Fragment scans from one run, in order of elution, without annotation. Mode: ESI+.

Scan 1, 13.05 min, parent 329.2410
121.1024:12 125.1346:11 158.9676:10 215.1054:10 261.1261:8 267.2755:7 269.2671:11 285.2784:8 286.2856:22 287.2861:9 290.2444:9 291.1810:12 304.2894:12 311.2925:16 326.3723:11 327.2325:18 327.3453:20 329.2419:100

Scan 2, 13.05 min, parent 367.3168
134.0046:6 143.0901:8 184.8853:6 237.0052:5 241.1996:5 244.1106:6 254.8640:6 295.9377:5 302.9771:8 313.7194:7 327.2231:8 328.2266:8 329.2407:14 338.1473:6 341.2394:5 365.1357:25 365.2817:9 367.3177:100

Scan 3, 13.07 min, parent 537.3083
97.1059:2 136.0721:2 136.1106:2 150.1236:2 196.0630:2 226.9482:2 284.2937:6 284.3412:2 311.2917:3 398.1600:2 444.3363:2 493.2752:2 497.3807:3 498.3788:2 534.5038:2 535.3726:4 535.5004:2 537.3096:100

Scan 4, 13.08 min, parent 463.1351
112.9885:14 139.1330:14 164.0410:13 205.1302:13 220.2141:13 227.0784:15 236.0588:13 245.0858:19 251.1507:13 259.0478:36 310.0955:13 403.3312:14 421.3307:13 423.1414:13 460.3315:20 461.3357:100 461.3843:17 463.1352:48

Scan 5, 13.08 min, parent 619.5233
134.0973:10 150.1268:91 151.1281:16 287.9466:11 289.9419:13 323.2575:20 329.2423:9 331.9519:12 352.9478:12 353.9567:11 373.9582:9 393.9731:20 455.9839:10 475.9956:16 477.9862:21 540.0045:50 558.0174:23 619.5254:100

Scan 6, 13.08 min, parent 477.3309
135.0097:7 175.1083:5 202.0945:5 262.0659:5 270.9720:5 276.1026:5 330.2379:5 356.2197:5 413.2761:4 436.2932:5 439.2914:5 459.3309:5 474.3109:6 474.3984:7 475.0931:13 475.3232:38 475.3784:9 477.3317:100

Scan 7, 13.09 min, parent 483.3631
172.1145:15 217.2003:15 226.2147:26 228.2754:14 273.2726:18 300.2933:14 311.3128:14 329.2393:17 351.1706:14 440.3056:13 443.3080:14 445.3395:27 459.3197:15 463.3806:15 480.3543:24 480.4523:15 481.3618:21 483.3624:100

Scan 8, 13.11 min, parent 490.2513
108.0802:6 116.0525:6 135.0020:4 136.1116:4 137.0686:6 150.1266:28 151.1338:9 172.9891:16 173.9965:7 210.0913:4 273.1007:7 334.1142:36 335.1152:9 361.1014:97 362.1036:16 487.1160:4 488.4264:21 490.2526:100

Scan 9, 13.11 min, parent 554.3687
150.1275:10 185.1344:5 283.1413:4 329.2262:4 351.1671:4 401.2757:4 471.1935:4 510.3949:6 523.4487:5 532.2138:4 550.6318:6 551.3577:9 551.3890:4 551.5437:4 551.6283:9 552.3530:9 552.6387:16 554.3689:100

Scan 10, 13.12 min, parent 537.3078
135.0040:43 150.1237:53 216.9307:38 265.2005:39 282.2779:64 284.2609:36 284.2955:100 285.2973:49 288.2679:35 336.9195:48 497.3709:64 499.3974:36 534.4498:47 534.4988:35 534.8558:35 535.2852:39 535.5267:49 537.3077:76

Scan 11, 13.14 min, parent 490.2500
116.0507:28 153.0567:14 203.1145:14 226.9573:21 309.1958:15 334.1266:16 360.0541:14 361.0953:45 386.0896:13 445.2560:15 448.3311:14 451.2954:20 487.1263:17 488.1088:17 488.2189:15 488.3321:68 488.4262:24 490.2538:100

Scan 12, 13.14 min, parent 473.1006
116.0530:29 127.0320:11 135.0003:22 167.9933:10 172.1137:48 173.1232:13 184.8827:10 200.9496:32 208.0765:15 358.2325:11 435.3250:22 470.4709:10 471.1066:100 471.2517:32 471.3328:13 471.3769:22 471.4852:11 473.1036:90

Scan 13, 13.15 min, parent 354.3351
115.0456:2 153.1232:2 158.9652:2 163.1476:2 171.1387:3 174.1328:2 184.0730:4 216.9248:2 226.9474:2 264.2645:2 313.2961:2 314.2827:2 320.2889:2 326.1568:2 331.3034:2 352.1673:2 352.3507:2 354.3375:100

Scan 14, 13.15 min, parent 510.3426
136.0768:4 172.1190:7 196.1245:4 225.8853:5 241.9947:4 268.2199:4 318.0028:4 385.2765:4 423.8461:5 469.3593:6 471.0898:4 487.8538:3 507.3335:6 507.3779:4 508.3893:5 508.4843:8 508.5703:6 510.3442:100

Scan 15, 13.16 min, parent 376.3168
107.9643:9 121.0477:10 158.9652:7 175.9548:5 184.8950:6 187.1491:5 302.3643:5 308.8983:7 309.2027:4 317.2899:5 321.2263:5 335.1240:4 373.8042:5 374.1749:6 374.2968:5 374.3315:6 374.3700:5 376.3168:100

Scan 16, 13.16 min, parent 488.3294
132.9860:4 211.1021:4 220.1670:5 226.9454:5 349.9114:4 407.2499:4 423.9362:4 441.3230:4 447.3333:5 447.3528:5 448.3295:7 449.2795:6 451.2982:4 465.3752:4 485.8294:4 486.1277:5 486.4119:10 488.3322:100

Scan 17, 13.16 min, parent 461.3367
158.9602:7 189.0434:6 200.9443:7 216.9307:7 219.2142:7 231.1955:8 270.0778:6 270.9910:7 321.1479:7 326.8976:7 348.1045:6 403.3235:7 420.0728:6 421.3136:7 423.2727:7 458.3725:11 459.3264:31 461.3399:100

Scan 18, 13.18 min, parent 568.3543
116.0535:6 150.1275:6 211.1252:6 224.1079:21 225.1142:6 226.9514:12 239.1333:6 283.2686:7 311.2652:7 367.2350:17 367.3068:6 368.2391:12 430.9174:10 439.2015:7 565.3561:7 565.9831:6 566.5643:6 568.3585:100

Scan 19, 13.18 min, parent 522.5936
155.8764:3 156.1385:14 172.1139:5 270.3146:4 354.0999:4 374.1849:3 455.1297:7 456.1254:3 457.1283:14 458.1249:5 464.3497:3 479.3516:7 488.3475:3 488.4078:3 506.5265:3 520.4843:5 521.0743:4 522.5956:100

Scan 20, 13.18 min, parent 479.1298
116.0521:17 150.1261:5 172.1133:20 210.0904:19 212.1054:7 243.0709:19 257.1887:5 268.0293:17 269.0303:6 275.0413:9 277.0405:5 441.3101:8 459.3261:10 476.3240:10 476.4209:5 477.3340:100 477.4202:9 479.1325:72

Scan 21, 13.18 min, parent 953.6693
115.0542:9 129.9919:8 134.9971:8 200.9536:9 216.9248:9 226.9451:9 234.9325:8 269.9666:10 318.0135:11 343.9028:8 352.9221:9 379.9239:8 466.5308:10 472.8928:8 751.5452:14 841.9910:8 897.7640:8 953.6789:100

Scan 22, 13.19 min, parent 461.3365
107.9685:7 129.9964:8 164.0692:8 167.9925:7 175.0374:7 218.9138:7 243.9398:7 294.1295:9 329.2551:7 343.0250:6 392.3085:7 417.3025:8 420.3216:6 422.1147:6 422.2946:6 458.3638:12 459.3234:38 461.3386:100

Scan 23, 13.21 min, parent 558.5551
109.1005:15 150.1310:17 174.9347:13 189.1330:13 191.1425:15 194.0109:13 258.2398:16 261.1422:14 268.9407:14 279.1569:15 309.1642:17 323.0659:15 334.1374:14 392.2614:16 394.2701:15 501.4243:14 556.4847:19 558.5605:100

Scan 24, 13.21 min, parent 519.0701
116.0504:28 147.1152:31 150.1285:42 188.1305:24 202.1427:25 247.9378:27 298.3461:26 323.1911:23 455.1250:38 457.1172:28 475.3176:25 476.1947:25 477.3300:100 478.3361:72 479.3457:67 479.3937:24 516.4496:40 517.4922:25

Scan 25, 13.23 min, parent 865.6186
128.0117:3 135.0031:3 158.9692:5 333.0758:3 361.2027:3 441.1371:3 464.2307:4 465.0101:3 493.6643:3 594.5435:3 611.4474:3 643.2476:3 699.1948:3 797.4701:3 817.4098:3 862.4700:3 862.5523:3 865.6204:100

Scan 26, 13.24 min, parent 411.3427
175.1452:20 189.0159:30 217.1035:24 253.2334:21 301.1359:47 302.1324:19 304.1872:18 314.1954:24 316.8396:16 324.1756:16 336.3308:13 337.1343:17 345.9058:28 356.2422:20 408.4193:12 409.3150:29 409.3549:44 411.3400:100

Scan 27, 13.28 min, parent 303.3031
168.1011:92 172.0147:85 173.1102:75 243.1417:67 287.1574:67 301.1683:67 303.3054:100

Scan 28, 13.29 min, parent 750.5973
301.1392:13 302.1482:6 360.3238:4 413.2673:100 414.2686:33 415.2704:7

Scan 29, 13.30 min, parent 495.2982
158.9635:10 308.3322:5 309.2554:4 310.3111:19 328.3220:8 330.2750:9 360.3247:9 361.3326:5 377.9058:5 381.2443:5 451.4296:4 456.2119:4 477.3396:5 492.3283:5 492.4526:7 493.3366:8 493.4597:11 495.2998:100

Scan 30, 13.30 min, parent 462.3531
154.0927:2 166.0837:2 254.2430:2 297.0793:2 319.2642:2 358.3070:3 376.3020:2 408.3514:2 415.9147:1 422.3075:1 439.2545:1 459.3188:2 459.3820:1 460.2732:2 460.3198:2 460.3760:3 460.4050:2 462.3553:100

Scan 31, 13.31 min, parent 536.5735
134.9995:8 284.2927:5 284.3329:7 285.2971:7 311.2958:5 360.3246:4 447.3247:4 471.2466:16 472.2507:4 476.4226:4 495.2999:30 495.3477:5 496.3048:12 497.2964:7 498.3825:6 534.4218:4 534.5023:10 536.5775:100

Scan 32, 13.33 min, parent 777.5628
184.0809:15 207.1738:13 214.1203:13 218.9141:14 305.1709:12 341.2695:13 360.3189:13 461.3489:13 462.3438:13 463.3473:25 465.3329:14 471.2526:19 477.3877:12 498.9013:12 576.8878:12 738.6212:12 776.0141:12 777.5667:100

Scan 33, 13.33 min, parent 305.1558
126.9738:10 149.1331:8 303.1439:9 303.1993:9 303.2964:6 305.1574:100

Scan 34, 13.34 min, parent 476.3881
135.0054:13 137.0072:14 150.1239:20 169.9901:16 193.1677:13 202.0977:13 245.1539:15 270.9820:19 308.2974:16 310.3151:21 311.2981:13 422.3893:14 435.3198:13 437.3369:22 474.1118:41 474.3845:14 474.4161:15 476.3932:100

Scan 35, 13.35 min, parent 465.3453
112.1146:5 129.9966:5 150.1257:10 151.1326:6 178.1265:7 202.1034:6 215.1525:6 269.2578:6 311.2924:6 319.3426:5 336.3132:6 421.3674:6 427.2891:6 460.0674:6 462.3439:12 463.3538:29 463.4078:11 465.3488:100

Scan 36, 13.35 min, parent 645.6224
116.0534:5 172.1137:5 200.9500:5 207.1365:4 244.9669:4 286.0370:5 312.3263:41 328.2091:6 334.3071:100 335.3131:22 345.1975:6 360.2282:5 410.8570:6 577.4329:4 607.5523:5 612.4135:5 643.4316:6 644.0100:5

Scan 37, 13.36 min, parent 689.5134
150.1252:7 177.1689:4 186.8990:4 196.8668:4 217.1040:6 282.2716:4 307.1663:5 350.3013:8 420.8923:5 447.4176:4 517.4382:4 549.4828:12 551.5051:4 619.5289:4 620.5211:5 686.4320:17 687.4531:6 689.5168:100

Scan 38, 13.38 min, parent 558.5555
150.1271:21 151.1351:16 174.0962:15 182.1088:15 189.1367:12 226.9445:13 231.0354:16 252.9553:13 294.9462:15 362.9227:13 412.1192:43 422.9335:13 519.2854:15 520.2988:13 555.4507:13 556.1722:19 556.3947:15 558.5562:100

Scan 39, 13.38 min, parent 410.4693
93.0678:11 107.0853:12 125.0013:11 133.0642:13 167.0964:9 184.0710:13 185.0763:10 216.9267:10 229.1969:9 242.2923:10 300.2850:9 301.1409:10 352.1641:9 391.2927:9 398.3435:9 408.2310:9 408.3656:14 410.4738:100

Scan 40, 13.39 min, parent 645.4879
135.0030:3 145.0827:3 150.1269:6 189.1422:3 191.1813:3 256.1209:3 270.9783:6 285.2621:3 327.2292:3 334.3125:5 335.2702:3 359.2190:6 371.1583:3 380.9492:3 502.3301:3 643.4185:4 643.8951:3 645.4905:100

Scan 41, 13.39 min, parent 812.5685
150.1277:100 151.1306:11 184.0733:29

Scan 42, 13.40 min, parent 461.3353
123.1193:9 150.1307:20 158.9654:8 194.0067:8 206.1067:8 226.9517:11 245.2255:8 257.0199:8 358.3232:9 393.2439:9 394.1956:8 427.1267:9 443.3477:8 458.4684:8 459.2353:9 459.3262:23 459.4124:9 461.3362:100

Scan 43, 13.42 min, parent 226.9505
90.9762:100 97.1041:52 109.0985:50 128.0659:48 133.0963:36 158.9628:26 158.9804:55 161.9654:47 193.1537:36 225.2041:34

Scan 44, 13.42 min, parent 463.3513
135.0027:15 158.9628:21 158.9804:12 169.0829:15 200.9506:20 226.9537:30 347.3255:12 378.0916:12 398.2043:13 424.3219:12 426.1235:14 433.0616:12 444.7944:13 460.3241:17 460.3742:12 461.2754:12 461.3405:92 463.3561:100

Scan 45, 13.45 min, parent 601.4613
90.9754:10 135.0045:10 150.1288:26 151.1300:10 172.1166:12 265.9695:10 282.2816:10 326.8979:14 335.2082:10 346.1137:13 395.1029:14 430.9066:13 532.8941:10 558.5513:15 598.3892:11 598.4380:12 599.4670:19 601.4646:100

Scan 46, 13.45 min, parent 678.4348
184.0727:8 216.1461:6 217.1060:5 218.9818:4 303.2304:4 404.9135:5 458.3144:4 463.3035:43 464.3021:18 465.3036:5 489.3212:29 490.3189:15 491.3266:4 615.0165:4 655.4249:4 662.6403:5 663.4498:4 678.4379:100

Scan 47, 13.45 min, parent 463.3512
134.9972:7 158.9645:7 173.1312:8 203.1402:7 216.9221:8 222.0494:7 239.1612:6 307.2429:8 384.3243:6 396.4113:7 406.2710:8 419.3983:11 423.2707:7 460.3293:8 460.3766:11 461.3410:39 461.3798:13 463.3520:100

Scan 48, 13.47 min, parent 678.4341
135.0029:5 216.1404:8 226.9578:4 270.9774:4 293.1275:3 320.9702:3 359.2215:4 404.9171:8 463.3055:25 464.3044:9 472.9154:4 489.3175:20 490.3219:9 495.2659:5 611.4440:4 662.6544:3 663.4557:5 678.4399:100

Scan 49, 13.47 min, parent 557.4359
135.0046:9 136.1142:7 173.0790:7 226.9551:22 233.1002:7 238.9276:7 285.9386:8 287.2286:7 309.2803:7 336.9285:12 375.0334:6 454.8575:7 491.4395:7 515.2994:6 516.4611:7 519.3553:8 555.4869:9 557.4373:100

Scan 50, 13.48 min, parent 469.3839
108.1093:1 116.0535:5 128.1405:2 172.1143:5 173.1182:1 181.1647:1 202.1147:2 240.2767:1 256.2324:1 286.0339:2 428.2957:2 429.3189:3 466.4388:5 466.5240:1 467.3662:3 467.4554:2 467.5472:1 469.3869:100

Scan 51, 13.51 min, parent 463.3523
135.0010:5 152.1102:4 175.1559:4 223.0557:5 226.9616:5 242.2858:5 243.9414:4 270.1923:5 396.4185:4 398.3033:4 419.4041:6 425.2832:5 460.3607:6 460.3863:4 461.1132:5 461.3362:34 461.3870:6 463.3549:100

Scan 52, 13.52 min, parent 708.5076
150.1312:13 198.9720:9 383.1478:18 439.2059:9 440.2072:14 495.2638:100 496.2712:34 497.2713:15 536.3478:10 551.3284:53 552.3301:20 607.3882:31 608.3983:14 663.4509:78 664.4531:35 665.4685:16 704.5974:9 708.5097:65

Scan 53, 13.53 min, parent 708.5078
234.9328:11 255.9426:11 322.2584:15 372.3401:11 439.2021:39 441.2034:16 495.2657:100 496.2666:50 551.3271:57 552.3322:32 564.5447:12 607.3873:41 608.3964:25 663.4495:98 664.4606:41 671.4026:14 672.9299:13 708.5098:96

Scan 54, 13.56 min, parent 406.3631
109.0965:7 119.0853:5 135.0049:6 158.9654:6 167.9903:5 173.1286:5 184.0711:10 200.9512:5 205.0708:5 226.9487:5 234.1252:6 264.2662:15 265.2593:5 349.2942:5 368.3875:5 404.2973:6 404.3374:6 406.3644:100

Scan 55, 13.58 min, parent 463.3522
177.0071:2 180.0598:2 182.0629:3 214.1200:2 226.9574:2 243.9456:2 271.0008:3 271.9846:2 284.1703:2 294.2763:3 296.2898:3 335.3062:2 340.1706:2 396.4267:2 443.3722:3 460.3882:2 461.3420:13 463.3541:100

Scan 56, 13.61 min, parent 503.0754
116.0511:7 150.1273:15 172.1188:17 225.2575:6 229.1422:6 236.1022:6 283.2852:7 459.3179:12 461.3413:24 462.3382:17 463.3542:100 464.3563:25 465.3584:28 500.4264:7 500.5186:8 501.3309:14 501.4053:19 501.4553:7

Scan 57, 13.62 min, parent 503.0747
167.9985:8 173.1205:6 302.9356:6 418.2921:7 438.3494:6 441.3170:7 442.1829:6 459.3137:20 460.3218:13 461.3375:33 461.3765:7 462.3345:7 463.3547:100 464.3565:29 500.4025:15 501.2037:6 501.3400:14 501.4065:6

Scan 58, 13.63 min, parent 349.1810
129.9851:6 224.1418:5 242.9337:7 263.1368:9 281.1489:6 291.1641:7 299.0581:5 304.1526:8 309.2027:6 321.1442:4 322.1543:4 333.3302:6 335.3244:4 347.1619:6 347.3251:4 349.1814:100

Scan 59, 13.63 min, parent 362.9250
90.9771:20 151.1251:23 158.9639:55 159.9679:16 161.1936:15 226.9527:100 227.9478:18 249.3091:11 284.3045:12 304.2047:18 315.1381:19 360.1748:15 360.3315:24 360.3712:21 361.1892:20 361.2256:14 361.3281:23

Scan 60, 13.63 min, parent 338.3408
114.0898:14 130.1614:32 143.1116:14 157.1038:17 167.9952:15 219.2083:14 221.2254:15 228.2342:24 229.2477:16 270.9830:14 284.2946:56 285.2899:22 304.3158:15 321.3113:22 335.7217:21 336.2251:18 336.2672:13 338.3428:100

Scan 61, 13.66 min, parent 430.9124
116.0519:18 117.0544:10 148.0314:10 150.1300:18 158.9633:19 172.1085:12 226.9504:100 227.9507:10 249.0608:9 267.2071:10 275.1841:11 281.2455:11 365.1433:10 393.3062:10 410.3722:10 428.3442:10 428.4148:11 429.3113:34

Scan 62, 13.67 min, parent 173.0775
126.9668:9 135.1011:15 159.0830:8 171.0943:9 173.0777:100

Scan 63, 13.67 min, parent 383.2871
97.0980:6 145.0992:9 167.9925:7 172.1137:7 216.9276:8 254.1527:7 282.1306:8 304.1732:10 314.9966:9 322.3185:8 338.3375:7 342.2290:7 345.1141:8 360.0651:11 367.3828:7 381.2865:7 381.3302:9 383.2885:100

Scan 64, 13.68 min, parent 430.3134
116.0489:13 117.0372:10 158.9632:23 195.0611:12 226.9510:100 227.1701:11 227.9633:14 272.0205:14 312.3214:9 361.9254:11 383.2826:15 383.3255:12 386.3434:12 388.3539:28 389.3532:37 398.2870:14 428.4100:10 430.3149:53

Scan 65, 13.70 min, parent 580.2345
116.0539:19 135.0052:29 150.1291:32 172.1165:69 204.0874:40 234.0378:23 299.9951:21 301.9941:20 318.0079:100 320.0027:46 343.1690:41 375.1404:19 441.3007:47 442.3021:31 539.4206:22 577.4384:23 578.5917:17 580.2278:36

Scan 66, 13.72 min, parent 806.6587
150.1270:17 163.1502:14 184.0722:26 217.1125:13 315.1771:13 316.1636:13 366.3730:12 383.3414:15 417.0627:20 423.0721:14 441.2982:100 442.2958:68 550.8962:14 569.3261:17 605.5665:15 679.5518:42 754.4492:13 804.6216:34

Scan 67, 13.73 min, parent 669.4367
130.1735:13 136.1140:12 150.1301:12 158.9711:14 169.9977:12 252.1864:11 257.9937:11 341.2764:17 357.2951:11 466.1037:21 468.0996:19 470.2048:11 515.6148:15 600.4351:11 653.9832:14 666.4297:17 667.5750:25 669.4402:100

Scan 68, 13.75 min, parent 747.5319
90.9772:5 130.1553:4 150.1307:6 164.0080:4 217.1066:4 243.9460:4 279.2300:5 330.9256:4 341.3315:4 383.1777:5 426.1601:4 474.9291:7 489.3539:4 679.0036:5 679.5488:100 680.5493:76 681.5557:20 701.5533:4

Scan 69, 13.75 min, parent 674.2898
150.1279:12 158.9577:8 172.1164:9 210.0901:13 259.1049:13 282.0970:36 283.0997:9 299.8916:8 314.0664:48 315.0716:8 316.0698:12 361.2294:8 384.1561:9 400.2239:8 470.0999:11 670.4415:20 672.0513:8 674.2931:100

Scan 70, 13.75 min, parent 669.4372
129.9874:14 136.1116:9 150.1237:22 190.9252:9 226.9514:17 243.0733:9 255.1723:10 314.0704:10 325.2122:11 424.9818:9 466.1101:27 469.1049:10 651.5017:9 666.4731:10 666.5898:11 667.2980:10 667.5055:10 669.4439:100

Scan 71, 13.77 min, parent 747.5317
150.1285:10 172.1176:10 189.1336:11 198.1194:12 323.2524:16 336.9318:10 379.3004:11 460.2500:11 466.5280:11 474.9418:10 613.5753:12 677.5285:16 679.5459:100 680.5533:39 680.6534:14 681.5654:16 745.5146:11 745.5890:18

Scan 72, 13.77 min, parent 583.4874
116.0561:12 135.0049:16 136.1106:12 150.1269:51 158.9751:14 165.1440:12 179.1849:11 208.9590:11 244.9765:12 327.9994:11 379.1250:15 379.9141:15 380.9588:16 447.9022:14 536.6015:14 540.5052:12 581.4689:20 583.4925:100

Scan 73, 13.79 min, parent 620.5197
150.1283:81 151.1314:23 216.1428:14 250.9129:14 267.9406:19 270.9778:16 331.9523:29 339.1959:17 339.2454:34 351.9640:27 393.9699:32 413.9829:15 416.9429:14 455.9951:26 476.0095:17 540.0035:51 558.0186:23 620.5188:100

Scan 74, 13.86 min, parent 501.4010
123.1192:12 158.9644:20 161.1307:10 184.8906:14 226.9520:59 310.3078:10 362.9348:19 459.3260:39 460.3234:20 461.3361:51 462.3383:24 463.3535:40 464.3841:12 479.3399:11 481.3043:11 499.2759:100 499.3975:14 501.4037:28

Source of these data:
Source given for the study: mixed oral bacterial isolates
Mass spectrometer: maXis
Material: biofilm extract
Study: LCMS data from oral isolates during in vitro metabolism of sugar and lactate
